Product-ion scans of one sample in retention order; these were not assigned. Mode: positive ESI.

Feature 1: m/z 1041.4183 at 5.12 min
large [>10%]: 181.086 193.086 195.102 235.133 249.149
small [<10%]: 127.039 139.039 207.102 247.096 273.151 307.118 361.167 746.240 1034.525

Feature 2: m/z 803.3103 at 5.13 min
large [>10%]: 409.149 589.229 606.226 803.309
small [<10%]: 76.939 189.053 207.170 317.705 342.187 396.142 467.751 502.049 595.932 596.464

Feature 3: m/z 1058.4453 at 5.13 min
large [>10%]: 181.086 193.086 195.101 235.133 249.149
small [<10%]: 207.101 307.119 333.880 375.180 391.865 670.306 670.406 746.294 856.039

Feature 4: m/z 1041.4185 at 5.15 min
large [>10%]: 181.086 193.086 195.102 235.133 249.149
small [<10%]: 127.039 139.039 207.102 219.102 307.118 321.133 361.164 375.180 397.188

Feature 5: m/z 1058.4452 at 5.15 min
large [>10%]: 181.086 193.086 195.102 235.133 249.149
small [<10%]: 127.039 139.039 207.103 307.118 321.135 375.182 411.202 429.226 537.236

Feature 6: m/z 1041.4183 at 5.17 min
large [>10%]: 181.086 193.086 195.102 235.133 249.149
small [<10%]: 127.039 139.039 205.086 207.102 261.149 307.118 321.134 375.180 747.600

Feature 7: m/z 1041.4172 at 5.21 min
large [>10%]: 181.086 193.086 195.102 235.133 249.149
small [<10%]: 127.039 139.039 207.102 219.102 307.117 321.132 361.165 375.182 411.202

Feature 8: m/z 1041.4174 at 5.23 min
large [>10%]: 181.086 193.086 195.102 235.133 249.149
small [<10%]: 127.039 139.039 205.086 207.101 307.117 321.134 361.165 375.182 591.282

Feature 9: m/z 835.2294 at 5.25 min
large [>10%]: 303.050 371.113 497.145
small [<10%]: 85.029 139.039 181.086 195.102 219.101 315.050 317.065 383.113 659.198

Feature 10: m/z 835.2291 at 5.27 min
large [>10%]: 195.102 303.050 357.096 371.113 497.145
small [<10%]: 85.029 139.039 181.086 219.102 315.050 317.066 355.118 547.144 659.198

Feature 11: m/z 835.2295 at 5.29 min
large [>10%]: 195.102 303.050 357.097 371.113 497.146
small [<10%]: 66.027 71.017 105.960 113.024 139.038 153.055 315.050 385.238 659.200

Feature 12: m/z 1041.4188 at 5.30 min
large [>10%]: 181.086 193.086 195.102 235.133 249.149
small [<10%]: 127.039 139.039 207.102 261.149 307.117 321.134 361.164 375.180 411.206

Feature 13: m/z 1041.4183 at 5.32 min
large [>10%]: 181.086 193.086 195.102 235.133 249.149
small [<10%]: 127.039 139.039 205.086 207.102 273.148 307.118 321.133 375.181 429.228

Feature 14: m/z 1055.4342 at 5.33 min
large [>10%]: 193.086 195.102 207.102 235.133 249.149 263.164
small [<10%]: 139.039 181.086 307.119 321.134 333.877 333.910 670.373 746.296

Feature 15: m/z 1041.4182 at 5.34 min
large [>10%]: 181.086 193.086 195.102 235.133 249.149
small [<10%]: 139.039 207.102 219.101 247.097 247.133 307.118 321.134 375.180 411.201

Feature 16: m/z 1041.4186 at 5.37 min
large [>10%]: 181.086 193.086 235.133 249.149
small [<10%]: 127.039 139.039 195.102 205.087 207.102 247.097 307.118 321.134 375.180 411.203

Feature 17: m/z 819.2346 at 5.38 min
large [>10%]: 287.055 355.118 481.150
small [<10%]: 85.029 139.039 141.018 195.102 219.102 299.055 341.102 367.118 643.203

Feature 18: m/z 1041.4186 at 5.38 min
large [>10%]: 181.086 193.086 195.102 235.133 249.149
small [<10%]: 127.039 207.102 223.097 247.096 277.144 307.118 361.164 375.180 672.774

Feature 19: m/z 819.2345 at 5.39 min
large [>10%]: 195.102 287.055 355.118 481.150
small [<10%]: 85.029 139.039 219.103 299.055 329.065 341.102 367.119 643.202

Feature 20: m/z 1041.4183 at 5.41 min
large [>10%]: 181.086 193.086 195.102 235.133 249.149
small [<10%]: 139.039 207.102 247.133 307.117 321.133 366.792 375.178 711.512 747.476

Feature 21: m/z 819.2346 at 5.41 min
large [>10%]: 195.102 287.055 341.102 355.118 481.150
small [<10%]: 85.029 139.039 153.055 207.102 219.101 299.055 353.102 643.202 657.186

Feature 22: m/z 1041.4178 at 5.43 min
large [>10%]: 181.086 193.086 195.102 235.133 249.149
small [<10%]: 127.040 139.039 207.102 273.148 307.117 321.133 375.181 411.202 429.229

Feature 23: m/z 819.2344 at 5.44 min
large [>10%]: 287.055 341.102 355.118 481.150
small [<10%]: 85.029 195.102 299.055 517.135 531.149 608.234 643.198

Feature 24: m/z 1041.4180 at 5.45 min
large [>10%]: 181.086 193.086 195.102 235.133 249.149
small [<10%]: 127.039 139.039 207.102 307.118 321.133 361.167 375.182 411.203 429.229

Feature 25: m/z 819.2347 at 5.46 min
large [>10%]: 287.054 341.102 355.118 481.150
small [<10%]: 82.923 195.103 274.077 299.055 333.930 357.101 628.318 670.343 670.926 746.273

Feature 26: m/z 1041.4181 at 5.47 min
large [>10%]: 181.086 193.086 195.102 235.133 249.149
small [<10%]: 139.039 207.102 247.098 259.133 307.118 321.134 361.164 411.204 591.284

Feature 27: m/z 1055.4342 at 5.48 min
large [>10%]: 181.086 193.086 195.102 207.102 235.133 249.149 263.165
small [<10%]: 139.040 209.118 257.834 307.116 321.133 375.178 747.569

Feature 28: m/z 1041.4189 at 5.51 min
large [>10%]: 181.086 193.086 195.102 235.133 249.149
small [<10%]: 127.039 139.039 207.102 219.101 273.148 307.118 321.135 361.166 375.180

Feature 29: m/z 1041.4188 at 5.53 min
large [>10%]: 181.086 193.086 195.102 235.133 249.149
small [<10%]: 127.040 139.040 207.101 307.117 321.133 333.897 333.931 375.179 746.134

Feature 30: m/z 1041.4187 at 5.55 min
large [>10%]: 181.086 193.086 195.102 235.133 249.149
small [<10%]: 139.040 205.088 207.102 307.118 321.134 333.918 361.163 375.179 746.204

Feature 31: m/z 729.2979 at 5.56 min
large [>10%]: 195.101 223.096 279.159 291.159 321.171 345.169 357.169 405.191
small [<10%]: 127.039 211.097 264.167 369.170 387.180 423.202

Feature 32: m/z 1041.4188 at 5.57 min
large [>10%]: 181.086 193.086 195.102 235.133 249.149
small [<10%]: 127.039 207.102 307.118 321.133 361.164 375.179 445.775 747.438 910.897

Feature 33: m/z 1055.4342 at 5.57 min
large [>10%]: 181.086 193.086 195.101 207.102 235.133 249.149 263.164
small [<10%]: 221.117 307.118 321.133 333.885 333.921 375.183 670.323

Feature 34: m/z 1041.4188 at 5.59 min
large [>10%]: 181.086 193.086 195.102 235.133 249.149
small [<10%]: 127.039 139.039 205.085 207.102 261.148 307.118 321.134 375.180 429.234

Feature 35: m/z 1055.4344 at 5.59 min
large [>10%]: 181.086 193.086 195.101 207.102 249.149 263.164
small [<10%]: 127.039 139.039 219.101 221.117 235.133 321.133 333.935 746.226

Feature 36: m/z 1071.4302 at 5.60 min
large [>10%]: 195.102 249.148 265.144 279.159 321.133 331.153
small [<10%]: 139.039 181.086 207.101 307.154 343.154 355.155 373.164 409.186

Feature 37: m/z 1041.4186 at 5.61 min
large [>10%]: 181.086 193.086 195.102 235.133 249.149
small [<10%]: 127.039 139.039 207.102 261.149 307.120 321.134 375.182 411.203 429.229

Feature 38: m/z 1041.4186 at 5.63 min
large [>10%]: 181.086 193.086 195.102 235.133 249.149
small [<10%]: 205.086 207.102 247.134 307.117 321.133 361.164 375.181 411.202 603.039

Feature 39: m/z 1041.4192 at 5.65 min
large [>10%]: 181.086 193.086 195.102 235.133 249.149
small [<10%]: 127.040 139.039 207.102 219.102 307.118 321.134 361.164 375.180 461.888

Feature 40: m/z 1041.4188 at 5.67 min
large [>10%]: 181.086 193.086 195.102 235.133 249.149
small [<10%]: 127.039 205.086 207.101 307.117 315.159 321.134 361.164 375.181 397.186

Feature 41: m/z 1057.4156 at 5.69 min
large [>10%]: 181.086 235.133 265.144 307.118
small [<10%]: 193.086 247.134 249.149 277.144 307.154 325.126 331.154 343.153 391.175 697.430

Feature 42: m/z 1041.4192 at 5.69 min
large [>10%]: 181.086 193.086 195.102 235.133 249.149
small [<10%]: 127.040 205.086 207.102 273.150 307.118 375.181 747.353 816.621 1005.421

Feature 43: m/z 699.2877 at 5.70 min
large [>10%]: 181.086 193.086 195.102 235.133 249.149
small [<10%]: 89.055 139.039 205.084 207.102 228.148 293.161 334.409

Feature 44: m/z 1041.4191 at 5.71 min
large [>10%]: 181.086 193.086 195.102 235.133 249.149
small [<10%]: 99.920 102.062 116.876 207.102 230.909 307.118 357.933 659.607

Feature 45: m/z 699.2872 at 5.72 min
large [>10%]: 181.086 193.086 195.102 235.133 249.149
small [<10%]: 78.909 85.029 139.039 207.102 333.894 333.930 333.976 375.181

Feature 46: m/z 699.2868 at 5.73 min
large [>10%]: 181.086 193.086 195.102 235.133 249.149
small [<10%]: 85.029 139.039 207.102 333.914 333.949 368.040 375.182 548.245 670.312

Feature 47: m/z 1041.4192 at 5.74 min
large [>10%]: 181.086 193.086 235.133 249.149 307.118
small [<10%]: 85.029 127.039 195.101 207.102 273.148 375.180 393.195 411.201 747.600

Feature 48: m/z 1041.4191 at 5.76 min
large [>10%]: 181.086 193.086 195.102 235.133 249.149
small [<10%]: 116.847 122.092 139.039 207.102 234.034 307.120 404.293 449.495 473.522

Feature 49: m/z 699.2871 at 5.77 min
large [>10%]: 181.086 193.086 195.102 235.134 249.149
small [<10%]: 85.029 139.039 207.102 214.864 219.103 247.096 307.005 313.713 375.181

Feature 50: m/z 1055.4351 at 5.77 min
large [>10%]: 181.086 193.086 195.102 207.102 235.134 249.149 263.164
small [<10%]: 321.133 333.911 333.949 670.330 671.934 704.161 746.160

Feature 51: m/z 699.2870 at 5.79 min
large [>10%]: 181.086 193.086 195.102 235.134 249.149
small [<10%]: 85.029 139.039 207.102 236.980 333.920 333.955 369.984 375.182 398.165

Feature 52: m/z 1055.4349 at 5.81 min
large [>10%]: 181.086 193.086 195.102 207.102 235.134 249.149 263.165
small [<10%]: 139.039 153.054 169.838 321.132 335.846 375.179 866.336

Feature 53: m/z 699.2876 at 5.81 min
large [>10%]: 181.086 193.086 195.102 235.133 249.149
small [<10%]: 82.921 85.029 139.039 205.083 207.102 333.917 333.956 360.047 375.182

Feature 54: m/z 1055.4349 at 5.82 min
large [>10%]: 181.086 193.086 195.102 207.102 235.134 249.149 263.164
small [<10%]: 233.080 286.326 321.133 496.705 673.872 747.588 990.842

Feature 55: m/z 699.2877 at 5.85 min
large [>10%]: 181.086 193.086 195.102 235.133 249.149
small [<10%]: 69.035 70.936 85.029 139.039 190.142 207.102 333.914 333.951 375.182

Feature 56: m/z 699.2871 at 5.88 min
large [>10%]: 181.086 193.086 195.102 249.149
small [<10%]: 85.029 139.039 207.102 235.134 333.899 333.939 375.181 630.012 670.350 695.370

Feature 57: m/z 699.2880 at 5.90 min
large [>10%]: 181.086 193.086 195.102 249.149
small [<10%]: 82.927 139.039 142.169 207.102 235.133 333.824 333.863 375.180 421.282 670.340

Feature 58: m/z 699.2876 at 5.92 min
large [>10%]: 181.086 193.086 195.102 235.133 249.149
small [<10%]: 82.927 99.993 139.039 207.102 333.893 333.929 333.996 375.178 670.342

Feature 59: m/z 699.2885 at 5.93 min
large [>10%]: 181.086 193.086 195.102 235.133 249.149
small [<10%]: 82.932 126.135 139.039 207.102 333.895 333.936 375.178 670.363

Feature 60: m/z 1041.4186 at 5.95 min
large [>10%]: 181.086 193.086 195.102 235.133 249.149
small [<10%]: 127.040 139.039 207.102 219.101 273.149 307.117 321.134 375.181 673.732

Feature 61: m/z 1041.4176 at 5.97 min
large [>10%]: 181.086 193.086 195.102 235.133 249.149
small [<10%]: 139.039 205.086 207.102 307.118 321.133 375.180 411.203 741.292 746.327

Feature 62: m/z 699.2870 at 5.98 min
large [>10%]: 181.086 193.086 195.102 235.132 249.149
small [<10%]: 65.893 139.039 207.102 249.123 333.842 333.879 333.915 375.180

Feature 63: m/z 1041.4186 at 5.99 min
large [>10%]: 181.086 193.086 195.101 235.133 249.149
small [<10%]: 205.086 207.102 307.117 321.133 333.918 333.960 375.181 393.189 746.394

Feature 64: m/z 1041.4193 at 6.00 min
large [>10%]: 181.086 193.086 195.102 235.133 249.149
small [<10%]: 127.039 139.039 207.102 247.097 307.117 321.133 361.165 375.181 429.227

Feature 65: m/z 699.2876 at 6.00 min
large [>10%]: 181.086 193.086 195.101 249.149
small [<10%]: 58.087 139.039 207.102 235.133 333.909 333.948 349.653 358.846 375.180 659.834

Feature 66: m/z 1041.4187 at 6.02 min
large [>10%]: 181.086 193.086 195.102 235.133 249.149
small [<10%]: 127.039 139.039 207.102 273.150 307.117 321.133 361.165 375.181 429.228

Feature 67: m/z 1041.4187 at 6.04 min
large [>10%]: 181.086 193.086 195.102 235.133 249.149
small [<10%]: 127.039 205.086 207.102 273.148 307.118 321.135 361.167 375.182 411.203

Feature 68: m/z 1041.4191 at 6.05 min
large [>10%]: 181.086 193.086 235.133 249.149
small [<10%]: 139.039 195.102 205.086 207.102 273.149 307.117 321.133 361.163 375.180 411.203

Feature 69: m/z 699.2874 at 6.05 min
large [>10%]: 181.086 193.086 195.102 249.149
small [<10%]: 85.029 139.039 205.086 207.103 235.133 333.930 333.971 343.137 357.152 375.180

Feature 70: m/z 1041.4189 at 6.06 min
large [>10%]: 181.086 193.086 235.133 249.149
small [<10%]: 127.039 195.102 205.085 207.102 307.118 375.178 396.699 411.201 429.226 557.200

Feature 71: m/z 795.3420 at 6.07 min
large [>10%]: 271.132 433.185 559.220 721.269
small [<10%]: 135.116 311.076 357.408 410.735 519.682 583.987 670.404

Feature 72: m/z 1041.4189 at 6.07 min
large [>10%]: 181.086 193.086 195.102 235.133 249.149
small [<10%]: 127.039 205.086 207.102 219.104 235.157 307.119 321.134 375.179 807.845

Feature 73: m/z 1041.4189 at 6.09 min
large [>10%]: 181.086 193.086 195.102 235.133 249.149
small [<10%]: 127.039 139.039 207.102 273.148 307.117 321.134 375.180 397.184 429.227

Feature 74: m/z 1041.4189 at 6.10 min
large [>10%]: 181.086 193.086 195.102 235.133 249.149
small [<10%]: 139.039 207.101 219.102 261.148 307.119 321.133 361.166 375.180 411.203

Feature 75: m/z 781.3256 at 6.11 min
large [>10%]: 311.074 365.120 419.168 545.199 707.253
small [<10%]: 235.133 249.149 255.280 257.115 395.240 532.871 602.086 607.219 781.329

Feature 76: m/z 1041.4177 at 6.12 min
large [>10%]: 181.086 193.086 195.102 235.133 249.149
small [<10%]: 127.039 139.039 207.102 273.149 307.118 321.133 375.181 397.183 411.202

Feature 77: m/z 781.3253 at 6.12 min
large [>10%]: 311.074 365.121 419.168 545.201 707.252
small [<10%]: 155.860 233.103 257.115 322.032

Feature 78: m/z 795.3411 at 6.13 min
large [>10%]: 271.130 433.185 559.212 721.267
small [<10%]: 110.881 135.042 199.939 200.209 311.074 311.206 406.027 498.575

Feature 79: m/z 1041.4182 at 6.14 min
large [>10%]: 181.086 193.086 195.102 235.133 249.149
small [<10%]: 127.040 139.039 207.102 307.118 321.133 361.166 375.182 379.175 411.201

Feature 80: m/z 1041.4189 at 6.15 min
large [>10%]: 181.086 193.086 195.102 235.133 249.149 307.117
small [<10%]: 127.039 207.102 261.149 273.148 361.164 375.180 411.202 429.229

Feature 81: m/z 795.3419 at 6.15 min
large [>10%]: 271.131 365.121 379.137 433.185 559.215 721.268
small [<10%]: 82.926 185.042 311.074 333.936 333.969 589.108 670.353 746.374

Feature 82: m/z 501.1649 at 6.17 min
large [>10%]: 201.008 219.018 237.028 325.031 337.097 381.086 399.096 455.157 473.172
small [<10%]: 321.066 333.960 355.105 422.113 501.168

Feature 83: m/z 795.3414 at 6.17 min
large [>10%]: 271.132 365.121 379.137 433.184 559.214 721.268
small [<10%]: 185.042 203.067 205.169 246.788 311.074 383.046 747.472 795.333

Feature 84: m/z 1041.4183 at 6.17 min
large [>10%]: 181.086 193.086 195.102 207.102 235.133 249.149
small [<10%]: 139.038 307.116

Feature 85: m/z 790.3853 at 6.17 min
large [>10%]: 181.086 193.086 195.102 249.149
small [<10%]: 139.039 184.895 353.132 375.088 375.181 411.203 545.970 601.508

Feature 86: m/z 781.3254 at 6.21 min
large [>10%]: 257.115 311.074 365.121 419.168 545.200 707.253
small [<10%]: 207.103 244.854 263.165 387.189 461.688 501.794 774.667 781.329

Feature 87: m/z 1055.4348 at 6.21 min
large [>10%]: 181.086 193.086 195.102 207.102 249.149 263.164
small [<10%]: 127.039 139.039 235.133 321.134 333.923 333.960 375.179 389.196

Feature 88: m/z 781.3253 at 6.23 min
large [>10%]: 365.122 419.168 545.201 707.253
small [<10%]: 58.075 66.928 131.010 152.894 156.847 257.115 311.074 462.467 747.529

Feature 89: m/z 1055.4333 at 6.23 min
large [>10%]: 181.086 193.086 195.102 207.101 235.133 249.149 263.165
small [<10%]: 127.040 138.181 139.039 321.133 375.181 411.204 825.470

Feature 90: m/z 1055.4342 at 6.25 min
large [>10%]: 181.086 193.086 195.102 207.102 235.133 249.149 263.165
small [<10%]: 321.133 333.921 333.965 375.181 421.381 746.190 879.798

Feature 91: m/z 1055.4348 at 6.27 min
large [>10%]: 193.086 195.102 207.102 249.149 263.164
small [<10%]: 139.039 181.086 235.134 279.865 321.135 333.955 365.223 746.354 1016.075

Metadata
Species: Melaleuca alternifolia
MS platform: Orbitrap Fusion
Study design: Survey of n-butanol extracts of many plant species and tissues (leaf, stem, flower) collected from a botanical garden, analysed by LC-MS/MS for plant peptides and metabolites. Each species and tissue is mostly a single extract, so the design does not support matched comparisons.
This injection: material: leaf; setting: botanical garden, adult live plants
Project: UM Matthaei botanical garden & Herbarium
